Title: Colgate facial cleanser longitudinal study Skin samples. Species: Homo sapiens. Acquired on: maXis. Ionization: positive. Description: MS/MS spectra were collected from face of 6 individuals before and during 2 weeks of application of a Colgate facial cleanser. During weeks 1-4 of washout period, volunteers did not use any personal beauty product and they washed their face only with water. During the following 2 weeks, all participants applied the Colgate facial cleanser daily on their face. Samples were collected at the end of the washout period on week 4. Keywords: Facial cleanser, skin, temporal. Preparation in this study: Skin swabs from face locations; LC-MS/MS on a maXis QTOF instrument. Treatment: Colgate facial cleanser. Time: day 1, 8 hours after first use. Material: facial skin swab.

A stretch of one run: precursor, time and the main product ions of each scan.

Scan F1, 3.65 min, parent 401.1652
	158.092:321
	165.122:294
	167.071:649
	169.073:324
	187.073:321
	217.087:1000
	220.084:268
	231.099:288
	235.070:335
	247.086:619
	271.114:365
	290.080:281
	300.091:291
	307.089:385
	314.143:311
	328.091:278
	330.102:826
	331.108:659
	349.205:301
	351.118:408
	383.148:756
	399.215:291

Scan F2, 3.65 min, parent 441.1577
	125.069:207
	145.087:203
	177.049:295
	177.090:190
	179.086:262
	194.110:210
	201.126:207
	213.116:213
	227.152:203
	233.082:354
	239.160:397
	267.081:229
	292.097:203
	294.212:213
	309.165:197
	340.139:229
	353.127:272
	373.226:220
	382.967:200
	423.145:207
	439.224:1000
	439.286:347

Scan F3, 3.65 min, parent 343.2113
	99.076:202
	108.086:183
	121.054:202
	159.076:183
	163.072:1000
	166.060:211
	177.089:789
	177.115:183
	179.078:233
	181.049:189
	200.147:246
	206.127:300
	214.010:262
	221.108:246
	234.151:293
	237.103:214
	271.091:205
	277.175:208
	299.118:199
	307.198:192
	309.159:230
	328.138:192

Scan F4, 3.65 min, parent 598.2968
	79.053:48
	137.097:44
	167.076:54
	183.097:78
	184.073:1000
	186.079:55
	191.076:63
	211.071:59
	221.111:45
	282.178:44
	283.083:44
	287.161:46
	310.178:51
	315.212:45
	330.078:59
	355.122:47
	369.146:47
	383.212:61
	415.231:58
	436.254:47
	595.277:44
	598.299:812

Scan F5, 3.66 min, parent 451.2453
	123.081:268
	137.066:213
	152.103:213
	167.098:219
	183.101:264
	245.133:245
	249.113:306
	249.132:284
	262.092:287
	266.154:239
	272.116:245
	287.126:226
	291.153:310
	333.174:310
	351.221:223
	413.203:264
	433.236:229
	434.254:345
	435.272:242
	449.170:429
	449.214:781
	449.245:1000

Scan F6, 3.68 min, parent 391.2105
	99.032:61
	101.057:79
	121.094:63
	127.073:63
	137.060:65
	167.083:62
	181.049:61
	191.063:64
	191.110:62
	193.123:60
	199.121:97
	225.074:61
	251.128:138
	251.151:95
	279.104:63
	357.249:61
	361.131:60
	371.162:85
	372.155:67
	373.212:90
	389.247:119
	391.213:1000

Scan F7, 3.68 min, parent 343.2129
	85.031:286
	86.097:188
	101.062:347
	109.094:205
	123.082:224
	125.096:318
	143.110:883
	145.103:286
	151.077:211
	153.090:234
	163.074:1000
	179.010:201
	179.107:205
	181.054:360
	181.092:188
	207.135:211
	249.140:211
	251.147:260
	263.163:257
	271.146:218
	275.104:325
	309.180:338

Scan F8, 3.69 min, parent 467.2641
	124.089:119
	165.095:409
	183.125:160
	227.099:164
	237.158:121
	249.113:138
	249.146:187
	264.123:131
	267.123:136
	267.147:246
	273.095:166
	289.171:149
	295.151:187
	319.204:119
	340.127:118
	340.218:121
	345.113:118
	347.058:125
	407.235:159
	465.240:494
	465.275:444
	467.265:1000

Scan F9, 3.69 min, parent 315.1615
	99.047:76
	107.053:1000
	108.063:143
	133.070:379
	134.060:128
	149.050:349
	149.075:210
	165.104:82
	177.101:236
	178.119:113
	191.107:366
	237.090:96
	238.096:138
	253.093:82
	255.085:86
	277.116:188
	278.128:134
	295.133:94
	296.139:149
	297.152:498
	298.156:86
	313.151:92

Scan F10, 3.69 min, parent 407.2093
	97.037:367
	97.073:363
	99.050:376
	167.074:367
	179.086:323
	207.066:288
	207.114:376
	219.138:394
	233.084:296
	233.127:902
	238.133:292
	250.101:319
	251.108:752
	251.152:1000
	291.230:367
	317.140:310
	361.165:283
	369.128:332
	371.248:509
	389.168:332
	405.145:350
	405.234:358

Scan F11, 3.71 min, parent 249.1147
	111.084:487
	123.076:426
	159.044:409
	163.151:400
	175.116:444
	185.060:513
	191.124:582
	233.154:504
	245.112:1000
	247.255:444

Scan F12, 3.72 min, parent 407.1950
	99.036:262
	135.099:272
	137.083:251
	165.126:258
	169.114:244
	223.204:301
	231.142:255
	235.135:312
	245.010:258
	245.084:337
	251.116:1000
	251.158:276
	254.127:258
	257.084:255
	291.178:355
	294.131:265
	325.221:265
	371.218:251
	383.274:333
	391.239:301
	405.141:434
	405.205:466

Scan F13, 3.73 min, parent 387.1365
	97.066:414
	101.063:373
	107.056:426
	133.086:367
	137.024:420
	163.041:426
	163.076:521
	183.108:438
	195.095:396
	205.092:426
	206.059:379
	226.113:438
	249.133:444
	261.079:391
	294.119:473
	305.085:414
	309.148:432
	323.045:485
	325.132:414
	339.166:456
	369.161:1000
	385.254:414

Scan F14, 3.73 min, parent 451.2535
	109.056:211
	143.108:191
	165.083:193
	181.101:188
	207.169:170
	209.085:162
	209.113:180
	233.091:191
	258.131:227
	291.216:157
	293.154:155
	305.131:157
	333.169:296
	335.198:301
	353.198:196
	391.270:204
	417.291:204
	433.282:209
	434.258:155
	449.190:420
	449.224:1000
	449.263:801

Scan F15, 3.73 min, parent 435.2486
	93.065:452
	107.044:500
	127.115:397
	137.064:384
	138.057:466
	149.052:466
	166.062:459
	211.128:548
	213.074:418
	227.131:500
	233.166:514
	236.043:466
	259.219:445
	293.151:432
	297.136:445
	345.176:452
	370.130:562
	377.209:445
	377.237:411
	417.222:480
	433.257:1000
	433.305:411

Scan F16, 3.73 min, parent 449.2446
	167.114:923
	211.098:670
	211.137:825
	231.158:651
	233.045:660
	233.109:1000
	245.171:699
	249.152:709
	265.156:651
	283.204:825
	299.093:689
	317.102:709
	330.209:787
	382.284:757
	393.234:835
	401.164:660
	430.331:689
	431.236:855
	432.272:864
	433.314:641
	434.229:680
	447.252:709

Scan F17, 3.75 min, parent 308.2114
	107.092:211
	111.079:374
	127.072:813
	159.112:415
	173.131:286
	181.042:193
	194.125:222
	205.118:292
	209.144:286
	223.208:374
	227.097:362
	251.230:281
	265.099:246
	273.004:240
	273.144:380
	287.048:339
	289.143:199
	289.182:1000
	290.217:900
	291.100:246
	291.194:479
	292.161:526

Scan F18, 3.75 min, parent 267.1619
	99.047:707
	105.036:552
	108.972:448
	121.067:638
	127.082:362
	139.098:716
	151.115:1000
	185.117:638
	187.187:103
	188.086:302
	193.192:431
	195.136:578
	207.102:699
	231.103:405
	249.110:784
	249.144:328
	251.126:319
	251.163:362
	251.210:466
	265.063:138
	265.139:741

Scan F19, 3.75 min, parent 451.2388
	125.098:223
	151.072:195
	163.073:253
	195.096:316
	201.096:191
	214.085:173
	225.075:223
	251.124:206
	267.158:178
	283.108:183
	309.138:298
	335.184:506
	362.208:213
	373.195:218
	377.179:178
	393.224:276
	432.246:276
	433.241:323
	435.254:268
	435.290:226
	449.209:494
	449.252:1000

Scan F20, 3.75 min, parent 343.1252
	99.044:240
	106.036:102
	130.051:96
	143.090:78
	151.072:93
	163.071:224
	165.097:96
	178.069:84
	181.051:1000
	199.056:81
	214.113:126
	257.052:88
	259.179:88
	265.210:91
	280.195:80
	309.190:99
	311.116:83
	325.191:127
	327.156:93
	341.167:78
	341.189:96
	343.129:89

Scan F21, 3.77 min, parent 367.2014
	91.057:93
	99.042:140
	101.022:88
	149.089:92
	165.090:155
	183.100:76
	221.048:88
	225.099:89
	225.116:97
	231.183:78
	237.160:81
	267.155:124
	268.159:105
	306.095:80
	313.131:89
	315.186:90
	331.148:141
	347.131:86
	349.205:154
	365.136:481
	365.194:350
	367.205:1000

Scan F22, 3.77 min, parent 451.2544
	111.077:85
	120.089:110
	157.093:77
	163.103:134
	175.076:89
	183.106:115
	191.060:81
	227.098:105
	239.114:86
	287.116:96
	293.149:103
	319.195:81
	336.198:80
	339.230:83
	415.241:86
	419.181:85
	433.250:119
	433.299:88
	435.300:169
	449.233:392
	449.282:186
	451.259:1000

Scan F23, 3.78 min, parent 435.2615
	97.030:350
	106.079:328
	135.073:396
	161.085:356
	173.069:362
	175.088:373
	191.163:441
	217.170:407
	233.157:661
	260.150:339
	261.152:367
	266.079:424
	327.177:345
	345.203:463
	349.155:390
	401.175:367
	417.268:452
	419.180:661
	433.167:509
	433.212:639
	433.233:1000
	433.281:735

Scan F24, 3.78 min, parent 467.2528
	96.057:589
	143.086:362
	153.087:351
	163.047:438
	165.082:378
	166.107:400
	208.105:378
	209.085:514
	209.112:481
	219.113:486
	225.132:432
	244.113:351
	265.104:432
	279.165:411
	294.157:411
	314.184:476
	337.192:346
	368.193:378
	414.268:351
	465.188:865
	465.232:1000
	465.321:562

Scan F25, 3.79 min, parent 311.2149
	105.070:218
	109.099:386
	125.054:441
	127.106:415
	133.097:218
	145.099:197
	151.036:369
	165.123:221
	169.115:523
	183.139:228
	193.155:451
	207.125:353
	211.167:456
	251.168:194
	272.235:197
	275.155:367
	275.186:453
	291.182:273
	293.194:842
	294.191:698
	309.201:204
	311.215:1000

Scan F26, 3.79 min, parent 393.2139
	113.126:82
	137.086:133
	139.104:122
	143.094:74
	153.077:77
	155.103:144
	165.125:93
	172.048:87
	191.132:92
	219.157:97
	236.157:103
	251.114:83
	259.109:84
	277.162:80
	326.102:76
	342.190:86
	347.195:93
	375.215:179
	376.191:150
	377.178:132
	377.249:104
	391.189:1000

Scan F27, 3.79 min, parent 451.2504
	107.091:219
	121.116:208
	153.125:193
	183.084:203
	187.097:206
	198.080:165
	209.140:244
	223.080:177
	227.115:211
	251.073:208
	290.346:203
	331.145:183
	335.105:159
	335.201:185
	353.179:167
	355.171:180
	375.213:206
	431.217:190
	431.269:306
	434.282:188
	435.221:172
	449.236:1000

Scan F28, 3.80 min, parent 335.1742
	109.057:541
	110.066:363
	113.093:504
	137.051:518
	138.054:496
	147.034:429
	149.052:429
	168.059:378
	175.096:378
	176.066:370
	185.044:585
	192.089:429
	194.116:526
	195.113:518
	221.064:400
	251.188:548
	263.144:437
	276.137:518
	316.215:600
	317.181:444
	333.124:429
	333.193:1000

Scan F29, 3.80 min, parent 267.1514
	105.029:546
	119.077:852
	125.088:966
	137.124:591
	161.119:818
	163.101:829
	169.109:477
	170.061:489
	176.023:602
	181.111:546
	187.019:705
	188.068:500
	189.033:580
	190.115:568
	203.130:580
	205.103:727
	209.096:863
	249.110:568
	249.136:1000
	250.133:557
	250.184:739
	251.211:568

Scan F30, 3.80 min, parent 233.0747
	155.106:534
	169.121:1000
	187.091:476
	197.105:660
	214.145:350
	215.116:320
	227.090:165

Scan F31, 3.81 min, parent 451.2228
	99.030:79
	191.105:84
	194.105:87
	221.084:74
	223.128:72
	247.046:73
	251.105:81
	285.059:103
	293.133:76
	299.118:95
	304.137:81
	319.155:70
	333.155:93
	334.178:74
	335.168:148
	389.075:72
	412.187:74
	415.199:74
	449.168:144
	449.206:274
	449.239:289
	451.222:1000

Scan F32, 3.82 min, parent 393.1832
	91.049:444
	105.064:401
	109.095:401
	120.058:417
	127.113:315
	143.072:331
	147.074:321
	164.102:321
	181.096:326
	185.088:379
	207.099:396
	230.152:364
	241.200:353
	251.110:535
	261.103:353
	298.129:353
	347.126:358
	375.239:412
	391.114:379
	391.158:957
	391.187:1000
	391.246:973

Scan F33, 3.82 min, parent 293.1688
	95.080:435
	105.051:456
	109.069:517
	151.093:456
	156.071:456
	169.089:422
	173.075:592
	175.095:564
	183.118:449
	187.120:476
	207.133:517
	209.094:1000
	209.135:598
	211.138:843
	212.169:571
	216.111:449
	217.101:653
	219.134:456
	223.175:551
	257.160:490
	275.166:742
	275.206:687

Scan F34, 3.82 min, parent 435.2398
	125.048:558
	125.081:623
	135.073:550
	151.045:771
	163.048:656
	165.090:451
	166.079:550
	172.099:664
	186.075:623
	209.053:434
	231.153:582
	233.043:508
	259.168:615
	272.124:517
	280.103:541
	295.182:467
	335.137:541
	417.063:607
	433.167:599
	433.194:590
	433.222:721
	433.277:1000

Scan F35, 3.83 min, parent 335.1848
	108.039:468
	113.056:726
	115.045:492
	122.099:783
	123.063:452
	137.055:1000
	163.090:468
	167.046:581
	167.066:629
	175.099:662
	177.125:500
	187.133:573
	209.076:726
	213.115:597
	216.117:573
	235.128:460
	261.110:500
	262.132:484
	263.117:508
	273.119:508
	319.189:549
	333.160:589

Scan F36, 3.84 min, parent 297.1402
	81.068:385
	95.044:344
	99.057:358
	99.082:661
	109.047:330
	135.074:339
	191.065:454
	193.108:298
	199.055:330
	205.069:454
	211.075:633
	212.048:367
	213.090:610
	219.081:330
	237.085:1000
	249.032:303
	251.072:339
	261.159:541
	278.139:362
	279.111:922
	279.158:619
	295.197:395

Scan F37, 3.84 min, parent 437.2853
	99.036:218
	137.102:139
	167.085:137
	191.137:132
	197.092:135
	207.117:182
	211.095:135
	226.086:155
	231.119:182
	248.070:132
	249.068:132
	261.117:128
	263.080:135
	270.079:130
	271.018:139
	305.101:130
	361.222:164
	419.254:211
	435.164:348
	435.197:498
	435.273:731
	437.287:1000

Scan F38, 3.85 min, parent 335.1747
	93.060:771
	113.040:641
	123.119:967
	150.055:587
	155.096:804
	163.053:674
	165.080:663
	167.043:641
	172.008:978
	192.080:1000
	219.100:684
	225.063:652
	249.136:598
	259.134:706
	273.060:576
	276.167:576
	290.190:630
	298.258:761
	299.171:902
	307.143:880
	333.136:782
	333.170:934

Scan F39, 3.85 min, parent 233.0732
	111.086:941
	167.021:922
	173.083:961
	216.118:1000

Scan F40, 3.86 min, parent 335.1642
	95.040:33
	97.068:42
	113.055:33
	124.041:29
	137.052:38
	149.036:41
	151.081:31
	153.082:59
	162.053:36
	163.121:37
	165.059:40
	167.055:31
	173.088:53
	175.083:31
	183.106:31
	253.144:30
	263.121:37
	275.069:33
	300.186:29
	318.159:35
	333.151:47
	335.162:1000

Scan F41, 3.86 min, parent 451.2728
	103.051:157
	125.102:176
	161.068:237
	185.068:516
	187.064:170
	207.097:178
	208.052:165
	249.093:293
	267.171:162
	296.184:162
	301.154:165
	335.165:253
	351.176:181
	387.193:170
	391.217:194
	393.208:417
	397.206:181
	417.236:168
	419.217:221
	432.226:162
	449.177:439
	449.231:1000

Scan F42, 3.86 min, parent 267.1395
	147.086:177
	148.125:158
	149.135:167
	151.093:199
	151.141:170
	153.091:199
	159.092:174
	170.086:260
	191.104:74
	199.059:119
	203.103:161
	203.139:174
	204.167:116
	209.069:58
	221.077:125
	231.132:305
	249.099:129
	249.145:839
	249.187:180
	250.169:193
	251.242:177
	267.140:1000

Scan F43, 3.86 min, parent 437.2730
	94.050:129
	95.051:140
	147.118:135
	151.064:121
	159.115:150
	162.083:127
	197.099:125
	198.125:133
	209.073:229
	211.091:129
	243.132:140
	308.174:119
	311.088:142
	322.099:158
	335.159:173
	360.120:133
	377.213:142
	394.200:144
	403.145:119
	419.166:240
	434.166:192
	435.216:1000

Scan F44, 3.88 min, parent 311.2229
	93.066:118
	99.077:104
	107.084:162
	125.095:239
	128.108:121
	155.103:165
	167.102:111
	169.117:143
	195.132:122
	207.136:224
	211.069:1000
	211.162:257
	212.076:121
	235.157:209
	251.153:139
	275.147:108
	275.194:298
	292.194:115
	293.111:158
	293.203:585
	294.206:115
	309.199:109

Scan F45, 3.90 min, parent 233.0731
	143.048:296
	146.115:289
	233.073:1000

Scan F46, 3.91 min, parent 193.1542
	83.080:161
	95.083:224
	105.069:99
	107.090:116
	107.965:114
	119.085:170
	123.087:142
	123.113:105
	133.097:148
	135.119:729
	137.088:148
	151.112:97
	161.030:97
	161.057:370
	175.152:893
	176.144:198
	177.145:123
	190.030:112
	193.154:1000

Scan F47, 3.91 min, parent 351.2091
	97.064:133
	107.087:134
	109.063:143
	111.073:171
	165.096:171
	166.072:114
	187.118:111
	197.043:127
	203.055:116
	209.083:105
	210.159:136
	223.122:122
	234.136:160
	241.174:149
	251.108:278
	251.139:154
	253.167:160
	293.178:105
	316.196:147
	333.216:209
	349.134:120
	349.205:1000

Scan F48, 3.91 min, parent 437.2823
	109.064:120
	125.062:125
	151.045:142
	155.072:110
	163.084:115
	165.096:95
	179.113:122
	186.133:100
	192.075:199
	209.068:95
	210.095:150
	213.155:98
	217.141:110
	231.157:94
	247.106:127
	251.160:224
	275.163:100
	323.178:125
	377.238:135
	417.243:132
	419.274:332
	435.266:1000

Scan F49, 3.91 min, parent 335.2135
	135.119:295
	159.062:364
	167.066:502
	175.073:291
	200.091:257
	226.027:234
	235.146:280
	241.116:280
	252.158:264
	261.157:241
	277.178:1000
	278.173:241
	287.151:237
	293.187:230
	301.153:226
	309.177:299
	315.144:249
	317.166:406
	319.112:234
	333.092:276
	333.134:214
	333.169:268

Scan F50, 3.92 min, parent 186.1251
	93.079:246
	95.091:320
	109.055:246
	109.106:412
	110.090:298
	115.088:175
	123.127:219
	127.094:259
	158.066:232
	162.963:145
	163.112:1000
	163.143:294
	163.964:268
	167.123:197
	181.136:290
	181.963:316

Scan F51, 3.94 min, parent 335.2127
	128.084:192
	129.088:160
	137.052:146
	137.096:274
	167.105:184
	171.066:189
	181.068:286
	185.142:178
	192.096:204
	203.142:195
	215.084:172
	216.185:140
	233.165:140
	248.077:149
	252.190:146
	263.130:189
	264.159:175
	307.145:239
	317.222:239
	318.226:181
	319.183:312
	335.212:1000

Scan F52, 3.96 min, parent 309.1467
	97.065:561
	105.069:820
	141.086:417
	149.137:417
	173.126:676
	185.125:561
	187.062:410
	205.125:590
	219.158:798
	235.097:468
	237.135:489
	251.241:460
	251.279:525
	257.216:669
	265.257:439
	271.106:403
	275.197:554
	290.181:489
	291.204:554
	293.190:741
	293.238:1000
	307.158:475

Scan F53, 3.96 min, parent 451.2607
	139.110:73
	175.076:87
	179.104:157
	251.129:161
	251.161:263
	251.190:77
	269.147:86
	273.141:73
	280.186:70
	292.173:71
	316.191:76
	331.176:72
	335.171:94
	355.229:72
	394.230:112
	417.225:78
	432.241:102
	433.267:134
	434.261:94
	449.252:823
	449.309:116
	451.259:1000

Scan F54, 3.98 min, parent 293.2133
	109.096:266
	125.085:152
	133.105:107
	147.121:116
	149.090:125
	165.116:246
	173.096:159
	175.143:170
	180.137:157
	190.096:143
	215.140:114
	223.130:107
	247.223:119
	257.176:257
	258.197:114
	275.199:1000
	276.170:132
	276.198:246
	277.167:110
	291.190:141
	291.212:170
	293.212:908

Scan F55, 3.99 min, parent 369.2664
	107.082:74
	123.083:80
	141.095:98
	161.128:77
	162.063:69
	165.126:122
	208.135:74
	218.195:72
	227.119:69
	229.138:151
	251.121:74
	269.166:78
	277.213:307
	295.181:105
	323.212:77
	336.170:68
	349.235:77
	351.241:287
	352.215:104
	352.252:98
	367.204:1000
	369.263:321

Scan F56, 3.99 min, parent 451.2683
	121.096:268
	137.073:272
	151.033:272
	162.086:287
	179.062:309
	195.103:283
	199.150:279
	217.130:359
	223.111:291
	225.102:283
	247.237:260
	260.145:298
	307.141:279
	317.169:279
	333.156:264
	335.131:340
	391.240:291
	393.208:514
	433.221:276
	433.247:325
	433.267:359
	449.239:1000

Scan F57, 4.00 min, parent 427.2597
	99.044:181
	101.059:178
	117.075:125
	123.047:175
	123.077:181
	125.049:126
	129.096:134
	135.073:134
	161.058:115
	167.094:142
	209.084:129
	221.067:121
	229.102:121
	255.171:165
	257.068:120
	359.241:133
	396.187:146
	409.240:117
	413.243:115
	425.240:440
	425.266:314
	427.261:1000

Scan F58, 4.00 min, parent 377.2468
	125.101:291
	133.096:169
	137.057:276
	149.054:212
	161.061:163
	181.066:163
	189.152:201
	214.079:174
	217.131:172
	217.173:221
	218.174:186
	235.120:174
	247.079:189
	261.178:163
	272.261:166
	333.200:160
	341.214:230
	357.170:177
	359.233:1000
	360.256:241
	361.243:238
	375.174:407

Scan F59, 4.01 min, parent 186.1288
	93.071:191
	105.036:294
	109.057:214
	111.047:191
	111.108:171
	123.077:231
	127.073:160
	139.112:151
	149.136:254
	163.110:1000
	167.106:103
	168.129:114

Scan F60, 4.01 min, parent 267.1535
	105.076:67
	111.078:85
	139.080:165
	139.115:95
	167.102:106
	175.109:40
	179.135:85
	188.142:82
	189.132:77
	191.101:64
	207.098:93
	209.121:91
	214.136:64
	220.136:90
	223.082:80
	231.122:72
	233.939:58
	249.149:75
	250.168:88
	251.213:54
	265.136:172
	267.154:1000

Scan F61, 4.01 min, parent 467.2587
	159.079:83
	185.118:69
	191.137:77
	207.104:116
	251.123:792
	252.129:158
	267.161:79
	291.150:99
	293.144:70
	296.047:74
	333.214:74
	339.110:71
	351.191:107
	367.115:76
	377.214:71
	405.178:74
	407.195:95
	432.239:78
	465.185:95
	465.240:335
	465.286:165
	467.263:1000

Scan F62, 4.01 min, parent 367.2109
	95.095:537
	97.061:675
	105.072:748
	125.089:545
	139.122:545
	153.078:732
	178.074:553
	195.090:601
	229.127:748
	251.144:545
	267.152:675
	271.192:658
	286.121:496
	289.145:488
	307.182:586
	315.196:553
	323.153:488
	347.182:520
	351.241:504
	365.141:911
	365.191:1000
	365.229:780

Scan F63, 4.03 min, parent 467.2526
	125.090:255
	143.118:241
	167.096:374
	179.036:295
	181.085:241
	223.135:497
	247.130:255
	251.127:1000
	259.135:381
	265.138:406
	266.144:291
	267.153:299
	279.130:353
	279.170:263
	291.159:255
	293.134:597
	351.225:324
	367.210:248
	395.265:281
	431.272:374
	465.245:925
	465.286:630
